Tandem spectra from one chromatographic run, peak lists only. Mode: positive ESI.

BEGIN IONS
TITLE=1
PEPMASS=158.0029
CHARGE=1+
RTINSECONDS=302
55.935 10
74.938 13
76.934 6
78.998 18
92.949 4
97.008 32
102.092 4
106.992 95
115.964 31
117.960 19
125.003 100
128.951 13
133.975 6
135.945 7
END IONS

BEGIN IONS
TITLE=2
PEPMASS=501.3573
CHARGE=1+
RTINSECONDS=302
81.070 52
95.086 71
107.086 78
109.101 70
121.101 100
133.101 74
135.117 63
147.117 56
159.117 67
161.132 61
163.148 69
179.143 55
185.132 49
187.148 46
199.148 70
203.143 52
241.195 65
405.315 49
END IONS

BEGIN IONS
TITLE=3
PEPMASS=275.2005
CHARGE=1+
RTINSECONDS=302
55.055 22
63.909 43
67.055 22
69.070 26
81.070 41
91.055 46
93.070 33
95.086 48
105.070 82
107.086 31
119.086 66
131.085 26
133.101 100
145.101 38
147.117 64
159.116 27
161.132 20
275.200 97
END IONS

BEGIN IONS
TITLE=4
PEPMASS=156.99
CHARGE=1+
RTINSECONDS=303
74.938 32
78.998 10
92.948 9
97.008 19
106.992 58
115.964 100
125.003 64
133.975 17
END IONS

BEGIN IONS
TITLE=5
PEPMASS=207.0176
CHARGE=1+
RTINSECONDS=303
115.964 100
133.975 18
147.117 4
174.985 7
184.969 31
END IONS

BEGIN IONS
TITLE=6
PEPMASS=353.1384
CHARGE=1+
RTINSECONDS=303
81.070 6
95.086 5
123.044 9
163.039 6
165.055 8
173.060 6
189.055 4
201.054 11
201.091 5
215.106 38
225.090 5
243.101 42
244.106 4
299.091 23
311.091 10
311.128 25
335.129 4
353.138 100
END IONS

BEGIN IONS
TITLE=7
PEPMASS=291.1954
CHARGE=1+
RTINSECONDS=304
55.055 27
69.070 24
79.055 33
81.070 57
91.055 28
93.070 30
95.086 28
105.070 30
107.050 35
107.086 27
117.070 26
119.086 30
131.086 43
133.101 25
145.101 27
147.081 28
149.096 23
291.195 100
END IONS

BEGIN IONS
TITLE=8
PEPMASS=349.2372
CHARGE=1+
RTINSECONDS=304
57.034 100
67.055 65
69.070 34
79.055 58
81.070 96
91.055 71
93.070 87
95.086 79
105.070 66
107.086 69
119.086 66
121.101 47
131.086 58
133.101 61
145.101 62
147.116 32
159.117 45
219.174 81
END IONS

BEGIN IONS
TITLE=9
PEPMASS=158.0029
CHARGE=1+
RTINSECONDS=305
55.935 10
74.938 12
76.934 6
78.998 18
97.008 31
102.092 4
106.992 94
115.964 34
117.960 17
125.003 100
128.951 13
133.975 5
135.945 6
END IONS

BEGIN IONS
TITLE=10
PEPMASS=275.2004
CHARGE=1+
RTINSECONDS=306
55.055 22
67.055 28
69.071 28
79.055 22
81.070 39
91.055 37
93.070 40
95.086 36
105.070 69
107.086 31
119.086 64
121.101 24
131.086 32
133.101 86
145.101 38
147.117 71
159.117 28
275.200 100
END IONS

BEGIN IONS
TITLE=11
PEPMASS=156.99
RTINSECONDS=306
74.938 31
78.998 10
92.949 10
97.008 18
106.992 56
115.964 100
125.003 60
133.975 15
END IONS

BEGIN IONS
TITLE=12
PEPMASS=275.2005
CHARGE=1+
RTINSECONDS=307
67.055 51
69.071 47
79.055 52
81.070 85
91.055 53
93.070 100
95.086 70
105.070 94
107.086 75
109.102 39
119.086 83
121.101 63
131.086 43
133.101 99
135.117 51
145.101 46
147.117 99
275.200 100
END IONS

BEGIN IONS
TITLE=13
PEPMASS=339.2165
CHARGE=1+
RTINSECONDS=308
67.055 7
71.086 6
79.055 7
81.070 8
95.086 21
99.081 6
105.070 11
123.081 28
151.075 9
151.112 17
177.127 9
179.107 100
191.143 4
275.200 9
321.206 43
END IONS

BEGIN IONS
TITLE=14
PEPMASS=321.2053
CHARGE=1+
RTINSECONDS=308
71.086 7
79.055 4
81.070 10
95.086 12
105.070 10
123.080 28
151.111 13
177.128 7
179.107 100
180.109 5
191.143 6
247.206 5
257.188 5
275.200 5
321.204 35
END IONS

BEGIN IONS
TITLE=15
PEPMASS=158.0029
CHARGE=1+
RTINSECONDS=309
55.935 9
74.938 13
76.933 6
78.998 17
92.949 4
97.008 30
102.092 5
106.992 90
115.964 37
117.960 20
125.003 100
128.951 11
133.975 6
135.945 6
END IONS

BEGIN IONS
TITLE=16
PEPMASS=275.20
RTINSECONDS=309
55.055 33
67.055 28
69.071 31
81.070 49
91.055 47
93.070 49
95.086 50
105.070 74
107.086 40
109.101 26
119.086 68
121.102 36
131.086 38
133.101 91
145.101 40
147.117 73
159.117 37
275.201 100
END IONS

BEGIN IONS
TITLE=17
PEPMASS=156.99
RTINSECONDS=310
74.938 32
78.998 10
92.948 10
97.008 17
106.992 57
115.964 100
125.003 59
133.975 18
END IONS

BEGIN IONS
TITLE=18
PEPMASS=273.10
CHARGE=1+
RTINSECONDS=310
103.055 7
104.058 7
131.049 76
132.053 92
133.055 9
165.055 5
166.058 6
167.034 89
168.037 100
169.039 22
173.060 4
174.063 8
273.102 36
END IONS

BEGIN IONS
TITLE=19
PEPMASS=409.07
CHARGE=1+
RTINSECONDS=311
240.077 5
297.006 11
299.021 68
300.025 7
315.015 8
317.032 59
318.036 6
344.029 9
345.027 58
346.029 7
362.039 5
363.037 100
364.038 16
END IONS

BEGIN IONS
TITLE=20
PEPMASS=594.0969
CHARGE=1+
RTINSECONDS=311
131.049 27
264.979 3
341.010 4
343.026 7
387.015 13
412.995 14
435.052 3
461.035 3
463.047 7
464.054 3
482.066 6
489.024 6
491.042 8
503.041 3
508.046 3
517.058 17
518.060 3
594.097 100
END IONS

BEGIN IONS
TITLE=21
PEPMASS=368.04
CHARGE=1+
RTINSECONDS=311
63.983 8
238.983 9
240.078 21
242.979 13
260.988 14
269.010 10
271.026 8
285.006 10
287.020 7
297.005 30
299.021 100
300.025 8
315.016 22
317.032 89
344.030 20
345.027 35
362.041 9
363.037 59
END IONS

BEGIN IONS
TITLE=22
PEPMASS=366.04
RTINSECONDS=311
240.979 27
258.990 11
325.014 9
343.026 100
344.029 10
361.037 47
362.039 5
END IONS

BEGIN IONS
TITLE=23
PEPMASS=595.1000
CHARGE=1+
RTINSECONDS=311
103.055 8
131.049 70
132.053 7
341.011 11
343.026 16
387.016 27
412.995 28
413.997 8
463.047 15
464.052 9
482.066 9
489.023 10
491.042 20
492.046 7
517.058 30
518.061 15
593.087 11
595.100 100
END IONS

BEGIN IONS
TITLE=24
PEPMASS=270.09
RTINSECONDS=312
103.055 6
131.049 90
165.055 6
167.034 100
173.060 7
END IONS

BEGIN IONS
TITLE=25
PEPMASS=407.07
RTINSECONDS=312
95.086 4
240.980 7
325.015 5
342.031 8
343.026 100
344.028 12
345.065 5
353.012 9
360.040 6
361.038 51
362.040 5
366.042 5
371.022 14
END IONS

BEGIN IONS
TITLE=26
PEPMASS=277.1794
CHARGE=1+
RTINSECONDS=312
67.055 5
79.055 4
81.070 13
93.070 9
95.086 6
107.086 6
109.065 6
111.044 11
121.101 8
135.117 8
137.060 100
138.063 5
161.096 4
END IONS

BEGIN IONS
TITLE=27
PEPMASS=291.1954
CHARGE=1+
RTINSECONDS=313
55.055 48
57.034 81
67.055 72
79.055 73
81.071 85
91.055 100
93.070 84
95.086 62
105.070 60
107.086 54
109.065 46
117.070 57
119.086 76
121.102 56
131.085 57
133.101 41
145.101 68
147.080 63
END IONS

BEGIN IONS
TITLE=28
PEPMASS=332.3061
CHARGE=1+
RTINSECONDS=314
60.056 100
69.070 48
81.070 29
95.086 7
128.118 90
196.181 69
264.244 14
332.306 34
END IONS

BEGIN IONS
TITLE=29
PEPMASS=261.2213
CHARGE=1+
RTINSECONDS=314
67.055 49
79.055 52
81.070 78
93.070 95
95.086 60
107.086 86
109.101 37
119.086 32
121.101 100
133.101 29
135.117 75
149.133 64
159.117 27
161.133 29
163.148 48
173.133 27
243.211 56
261.221 65
END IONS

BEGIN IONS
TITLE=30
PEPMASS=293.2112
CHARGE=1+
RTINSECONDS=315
55.055 37
67.055 41
69.070 27
79.055 28
81.070 70
93.070 36
95.049 91
95.086 58
105.070 26
107.086 47
119.086 25
121.102 36
131.085 25
145.101 26
151.112 26
163.112 38
165.127 100
293.212 27
END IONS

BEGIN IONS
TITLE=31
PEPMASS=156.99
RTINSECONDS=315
74.938 31
78.998 9
92.948 9
97.008 16
106.992 50
115.964 100
125.003 53
133.975 17
END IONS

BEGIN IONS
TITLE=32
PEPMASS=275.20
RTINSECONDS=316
55.055 28
67.055 32
69.070 29
79.055 30
81.071 45
91.055 53
93.070 41
95.086 40
105.070 90
107.086 31
119.086 93
131.086 25
133.101 98
145.101 39
147.117 88
159.117 34
161.132 27
275.200 100
END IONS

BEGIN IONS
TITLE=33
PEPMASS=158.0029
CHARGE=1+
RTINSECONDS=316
55.935 9
74.938 14
76.934 7
78.998 17
92.949 4
97.008 33
102.092 5
106.992 92
115.964 38
117.960 20
125.003 100
128.951 11
133.975 5
135.946 5
END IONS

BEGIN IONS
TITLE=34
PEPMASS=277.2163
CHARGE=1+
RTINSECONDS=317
55.055 14
67.055 24
69.071 16
79.055 54
81.070 33
83.086 10
91.055 10
93.070 100
95.086 26
105.070 10
107.086 66
109.101 13
119.086 11
121.101 70
133.101 12
135.117 67
149.133 25
277.217 11
END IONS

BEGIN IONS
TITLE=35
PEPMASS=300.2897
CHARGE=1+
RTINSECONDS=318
56.050 3
57.071 17
58.066 39
69.070 4
71.086 12
81.070 4
83.086 3
85.102 9
95.086 3
104.071 62
252.268 3
264.269 4
282.279 9
300.290 100
END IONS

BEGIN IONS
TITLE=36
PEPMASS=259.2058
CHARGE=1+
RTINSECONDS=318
81.071 19
105.070 40
117.070 32
119.086 42
131.086 38
133.101 50
143.085 36
145.101 46
147.117 28
157.101 26
159.117 100
161.132 19
171.117 35
173.132 55
185.133 40
199.148 29
241.196 21
259.206 41
END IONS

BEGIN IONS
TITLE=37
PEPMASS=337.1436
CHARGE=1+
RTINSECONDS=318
107.049 34
163.039 6
173.060 7
199.076 6
201.055 10
201.091 6
215.072 5
215.107 28
225.090 7
230.093 9
231.102 9
243.101 30
267.102 7
283.096 41
295.097 14
295.133 23
319.133 6
337.143 100
END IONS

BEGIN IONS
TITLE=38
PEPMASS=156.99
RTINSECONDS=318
74.938 31
78.998 9
92.949 10
97.008 15
106.992 45
115.964 100
125.003 49
133.975 16
END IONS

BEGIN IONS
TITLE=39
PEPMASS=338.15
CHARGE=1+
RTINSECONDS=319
107.049 85
163.039 17
173.060 18
201.055 25
215.107 67
216.110 16
225.091 19
230.094 25
231.101 30
243.102 65
244.105 20
267.102 22
283.097 100
284.100 29
295.097 32
295.133 59
296.137 21
338.147 85
END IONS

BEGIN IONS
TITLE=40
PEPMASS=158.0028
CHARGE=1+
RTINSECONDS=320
55.935 9
74.938 16
76.934 7
78.998 17
92.949 5
97.008 31
102.092 5
106.992 97
115.964 42
117.960 22
125.003 100
128.951 10
133.975 7
135.945 5
135.970 4
END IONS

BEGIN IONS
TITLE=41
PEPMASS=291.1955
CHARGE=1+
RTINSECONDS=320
55.055 41
57.034 39
67.055 53
79.055 57
81.070 100
91.055 81
93.070 42
95.086 32
97.102 45
105.070 43
107.086 47
109.065 41
109.101 33
117.070 43
119.086 92
131.086 48
145.101 46
147.081 51
END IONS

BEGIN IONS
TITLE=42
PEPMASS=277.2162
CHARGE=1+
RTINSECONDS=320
55.055 13
67.055 22
69.071 17
79.055 51
81.070 33
83.086 11
91.055 11
93.070 100
95.086 26
105.070 11
107.086 62
109.102 14
119.086 11
121.101 60
133.101 14
135.117 57
147.117 10
149.133 25
END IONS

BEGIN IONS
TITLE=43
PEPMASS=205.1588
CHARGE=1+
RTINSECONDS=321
67.055 28
79.055 23
81.070 35
93.070 29
95.050 21
95.086 32
107.049 22
107.086 28
109.102 17
117.070 22
119.086 17
121.101 45
131.086 35
135.081 21
145.101 29
149.096 17
187.148 43
205.159 100
END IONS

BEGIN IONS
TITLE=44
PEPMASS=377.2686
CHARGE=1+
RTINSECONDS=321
55.055 45
69.071 41
81.071 50
83.086 37
93.070 48
95.086 60
107.086 64
109.101 62
111.081 64
119.086 52
121.101 100
123.117 45
133.101 58
135.117 35
145.101 42
147.117 55
161.096 37
317.197 34
END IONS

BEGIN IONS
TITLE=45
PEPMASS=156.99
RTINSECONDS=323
74.938 32
78.998 10
92.949 11
97.008 16
106.992 46
115.964 100
125.003 50
133.975 17
END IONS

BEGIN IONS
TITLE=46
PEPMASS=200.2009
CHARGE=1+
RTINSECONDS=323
55.055 1
57.071 12
63.911 2
69.071 2
71.086 4
74.061 6
83.086 2
85.102 1
86.061 1
88.076 25
95.086 1
100.076 2
102.092 13
116.107 4
128.951 1
130.123 1
145.101 2
200.201 100
END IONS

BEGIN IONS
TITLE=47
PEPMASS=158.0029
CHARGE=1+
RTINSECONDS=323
55.935 8
74.938 16
76.934 7
78.998 18
92.948 5
97.008 31
102.092 5
106.992 94
115.964 39
117.960 24
125.003 100
128.951 10
133.975 7
135.945 5
END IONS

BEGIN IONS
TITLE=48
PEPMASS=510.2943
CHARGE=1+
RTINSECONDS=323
112.037 12
308.162 15
326.172 28
351.204 6
397.210 100
398.213 16
510.294 38
END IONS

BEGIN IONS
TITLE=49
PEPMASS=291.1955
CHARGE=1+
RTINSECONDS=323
55.055 61
67.055 49
79.055 54
81.070 79
91.055 77
93.070 34
97.102 56
105.070 36
107.086 45
109.102 29
117.070 30
119.086 100
125.096 38
131.086 55
145.101 38
147.080 86
249.185 47
273.185 26
END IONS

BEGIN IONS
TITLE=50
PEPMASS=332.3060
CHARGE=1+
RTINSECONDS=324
60.056 100
69.071 31
72.056 9
81.070 53
95.086 14
137.132 6
196.181 23
332.306 9
END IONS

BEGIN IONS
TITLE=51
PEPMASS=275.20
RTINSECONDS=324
55.055 20
67.055 26
69.070 20
81.070 38
91.055 54
93.070 27
95.086 25
105.070 80
107.086 26
119.086 71
121.101 19
131.085 30
133.101 100
145.101 39
147.117 66
159.117 21
161.132 19
275.201 98
END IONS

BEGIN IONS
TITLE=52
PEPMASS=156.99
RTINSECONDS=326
74.938 30
78.998 8
92.949 10
97.008 13
106.992 41
115.964 100
125.003 44
133.975 18
END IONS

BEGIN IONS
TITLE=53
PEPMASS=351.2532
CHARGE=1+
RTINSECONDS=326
67.055 49
69.071 26
71.086 100
79.055 44
81.070 63
91.055 29
93.070 73
95.086 50
99.081 57
105.070 26
107.086 56
109.102 27
119.086 28
121.101 36
133.101 26
135.117 37
151.112 37
179.143 71
END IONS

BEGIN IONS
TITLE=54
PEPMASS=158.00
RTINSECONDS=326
55.935 8
74.938 17
76.934 8
78.998 17
92.949 5
97.008 30
102.092 6
106.993 98
115.965 44
117.960 27
125.003 100
128.951 10
133.975 7
135.946 5
135.970 5
END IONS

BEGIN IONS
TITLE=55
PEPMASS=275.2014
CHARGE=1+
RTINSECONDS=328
67.055 28
69.071 23
79.055 26
81.071 47
91.055 53
93.070 33
95.086 32
105.070 88
107.086 22
119.086 88
131.086 28
133.102 100
145.101 33
147.117 71
159.117 29
161.133 21
219.175 40
275.201 87
END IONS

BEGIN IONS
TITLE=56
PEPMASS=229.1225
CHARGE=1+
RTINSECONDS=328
67.055 13
69.071 31
109.101 15
131.086 11
143.086 14
145.065 12
157.101 17
161.060 20
170.109 9
173.060 24
173.132 22
183.117 10
185.132 20
186.104 12
187.075 18
201.127 97
202.130 10
229.122 100
END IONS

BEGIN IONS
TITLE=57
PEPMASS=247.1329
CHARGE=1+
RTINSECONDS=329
69.070 22
95.086 12
131.086 19
143.086 16
145.065 11
145.101 12
149.060 11
157.101 15
161.060 18
173.060 20
173.132 61
183.117 9
185.132 37
187.075 18
201.127 100
202.130 10
229.122 52
247.133 14
END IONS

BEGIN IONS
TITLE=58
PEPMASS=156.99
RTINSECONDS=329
74.938 31
78.997 6
92.948 10
97.008 11
106.992 34
115.964 100
125.003 37
133.975 16
END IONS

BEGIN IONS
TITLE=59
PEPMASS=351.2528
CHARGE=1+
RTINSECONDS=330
55.055 30
57.034 31
67.055 67
69.070 38
71.086 100
79.055 51
81.070 79
91.055 40
93.070 93
95.086 67
99.081 60
105.070 40
107.086 52
109.101 38
119.086 38
121.101 38
133.101 34
151.112 52
END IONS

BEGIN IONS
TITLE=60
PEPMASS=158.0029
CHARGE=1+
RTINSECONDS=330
55.935 8
74.938 20
76.933 9
78.998 18
92.948 6
97.008 30
102.092 5
106.992 93
115.964 53
117.960 28
125.003 100
128.951 10
133.975 9
135.945 5
135.970 5
END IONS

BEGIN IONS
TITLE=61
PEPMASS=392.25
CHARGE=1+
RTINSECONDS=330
57.071 12
71.086 13
111.044 4
149.023 100
150.027 15
211.094 14
392.248 14
END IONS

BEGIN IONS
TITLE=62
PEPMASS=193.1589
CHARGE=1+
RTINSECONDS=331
69.071 51
71.050 34
81.070 19
85.065 16
93.070 33
95.050 33
95.086 34
107.086 43
109.065 85
109.102 28
111.117 30
119.086 41
123.117 46
133.101 39
135.117 76
137.096 26
175.148 86
193.159 100
END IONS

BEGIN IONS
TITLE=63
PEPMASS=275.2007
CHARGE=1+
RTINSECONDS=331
55.055 44
67.055 37
79.055 33
81.070 48
83.086 56
91.055 51
93.070 40
95.086 37
105.070 88
107.086 37
119.086 74
131.086 33
133.101 100
145.101 41
147.117 68
149.096 46
159.117 29
275.200 79
END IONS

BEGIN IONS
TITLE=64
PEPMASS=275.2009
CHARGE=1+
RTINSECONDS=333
55.055 41
67.055 61
79.055 65
81.070 51
83.086 30
91.055 54
93.070 54
95.086 40
105.070 81
107.086 69
109.102 41
119.086 97
121.101 36
133.101 90
145.101 35
147.117 63
149.096 100
275.201 64
END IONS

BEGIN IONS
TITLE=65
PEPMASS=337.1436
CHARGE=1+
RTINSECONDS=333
107.049 12
173.060 3
201.055 4
215.073 3
215.107 11
225.091 3
230.094 4
231.101 6
243.102 18
253.085 3
267.102 4
283.096 23
295.097 11
295.133 17
309.112 3
319.133 4
322.119 3
337.143 100
END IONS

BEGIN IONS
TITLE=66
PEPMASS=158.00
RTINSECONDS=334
55.935 8
74.938 19
76.933 9
78.998 18
92.949 6
97.008 30
102.092 7
106.992 93
115.964 48
117.960 28
125.003 100
128.951 9
133.975 8
135.945 4
135.970 5
END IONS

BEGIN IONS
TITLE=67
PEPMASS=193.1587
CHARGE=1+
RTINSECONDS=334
69.071 30
71.050 24
81.070 20
85.065 18
93.070 27
95.050 28
95.086 28
107.086 34
107.960 15
109.065 100
109.101 22
119.086 33
123.117 37
133.101 38
135.117 53
137.096 20
175.148 65
193.159 82
END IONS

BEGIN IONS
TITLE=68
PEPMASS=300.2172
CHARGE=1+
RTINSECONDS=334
67.055 33
69.070 35
79.055 22
81.070 66
83.086 21
93.070 38
95.086 86
97.102 21
104.071 21
107.086 67
109.102 43
121.101 100
135.117 48
137.132 56
145.101 35
177.164 84
187.148 25
205.159 33
END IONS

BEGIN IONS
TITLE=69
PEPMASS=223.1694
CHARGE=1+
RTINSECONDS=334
55.055 33
67.055 62
69.071 46
79.055 51
81.070 100
83.086 24
93.070 72
95.086 97
107.049 20
107.086 61
109.102 38
121.101 89
131.086 20
135.117 34
137.132 32
155.975 56
177.164 39
177.957 36
END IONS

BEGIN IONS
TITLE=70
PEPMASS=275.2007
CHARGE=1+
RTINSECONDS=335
67.055 34
69.070 27
79.055 33
81.070 43
91.055 41
93.070 38
95.086 35
105.070 72
107.086 43
119.086 94
121.101 27
131.085 31
133.101 80
145.101 40
147.117 64
149.096 43
159.117 25
275.200 100
END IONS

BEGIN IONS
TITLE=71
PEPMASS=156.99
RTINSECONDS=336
74.938 30
78.998 6
92.949 10
97.008 10
106.992 30
115.965 100
125.003 34
133.975 17
END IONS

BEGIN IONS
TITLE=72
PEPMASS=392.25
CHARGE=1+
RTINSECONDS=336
57.071 18
63.995 26
71.086 12
95.086 8
109.102 6
131.049 6
149.024 100
150.027 12
392.250 38
END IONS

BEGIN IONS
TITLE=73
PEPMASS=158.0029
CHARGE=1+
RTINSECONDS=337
55.935 7
74.938 20
76.934 10
78.998 18
92.949 6
97.008 31
102.092 8
106.992 91
115.964 56
117.960 32
125.003 100
128.951 8
133.975 9
135.945 5
135.970 5
END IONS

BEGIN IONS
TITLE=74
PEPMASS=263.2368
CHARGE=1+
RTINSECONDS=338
57.071 18
67.055 63
69.070 20
81.070 94
83.086 20
93.070 26
95.086 100
107.086 20
109.101 64
119.086 16
121.101 23
123.117 29
133.101 22
135.117 14
147.117 19
161.132 16
245.226 23
263.236 23
END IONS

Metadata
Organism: Euphorbiaceae
Acquired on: Q-Exactive Plus
Preparation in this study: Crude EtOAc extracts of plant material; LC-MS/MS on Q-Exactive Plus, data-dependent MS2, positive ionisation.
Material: plant crude extract
Method: Q-Exactive Plus, ddMS2, positive mode
Setting: New Caledonia
Extract: ethyl acetate
Project: New Caledonian Euphorbiaceae part2
MassIVE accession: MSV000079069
